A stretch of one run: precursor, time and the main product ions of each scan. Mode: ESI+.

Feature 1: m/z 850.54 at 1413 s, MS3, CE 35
361.2729 0.18
582.2866 0.23
583.3111 0.14
600.4194 0.10
704.5065 0.08
722.5349 0.07
805.2681 0.08
815.5507 0.10
832.5363 1.00
833.5536 0.70

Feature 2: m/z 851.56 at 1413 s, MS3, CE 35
565.3578 0.18
566.4129 0.21
582.9438 0.26
584.4632 0.30
721.1693 0.29
723.4047 0.35
816.4648 0.23
823.6924 0.18
833.4499 1.00
834.5377 0.82

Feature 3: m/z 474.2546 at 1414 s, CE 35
229.0313 0.34
246.1057 1.00
324.0552 0.23
342.1640 0.73
438.3127 0.12
439.2745 0.14
456.1737 0.71
457.3055 0.09

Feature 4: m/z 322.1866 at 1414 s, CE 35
157.0356 0.10
158.0687 0.04
175.1128 0.18
190.1296 0.12
262.1959 0.07
263.1658 0.15
287.2156 0.09
304.2997 0.25
305.2190 1.00

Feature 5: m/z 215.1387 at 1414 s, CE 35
115.8810 1.00

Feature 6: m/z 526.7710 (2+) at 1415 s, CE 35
203.0921 0.19
251.1239 0.08
474.2789 0.16
517.8420 0.12
751.4661 0.08
802.4155 0.15
832.5395 0.06
833.4817 0.07
850.5376 1.00
851.5237 0.39

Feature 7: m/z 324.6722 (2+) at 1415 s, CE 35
148.0236 0.33
268.1570 0.65
307.3082 0.30
315.9443 0.67
389.2966 0.18
407.2130 0.38
416.2978 0.21
484.3347 0.20
501.3730 0.85
535.3450 1.00

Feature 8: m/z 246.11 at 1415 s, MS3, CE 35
133.0190 0.43
228.1478 0.16
229.0889 1.00

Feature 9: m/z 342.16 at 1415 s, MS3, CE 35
229.0301 1.00
295.4479 0.05
296.0643 0.21
297.1212 0.11
323.9985 0.98

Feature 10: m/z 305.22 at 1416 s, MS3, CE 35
140.0085 0.05
158.1134 0.20
190.1317 0.27
242.1132 0.04
259.1884 0.22
262.2282 1.00
288.2108 0.55

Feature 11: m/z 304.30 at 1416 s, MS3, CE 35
111.8924 0.05
158.0062 0.12
244.1044 0.11
245.1944 0.42
259.1994 0.19
262.1500 1.00
287.1527 0.39
288.1611 0.45

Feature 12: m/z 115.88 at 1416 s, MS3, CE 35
69.9016 1.00

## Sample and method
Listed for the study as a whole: food metagenome, blank sample
Acquired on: LTQ-FT (Thermo Fisher Scientific)
Sample: food: Cheeses (processed); organism: food metagenome
Title: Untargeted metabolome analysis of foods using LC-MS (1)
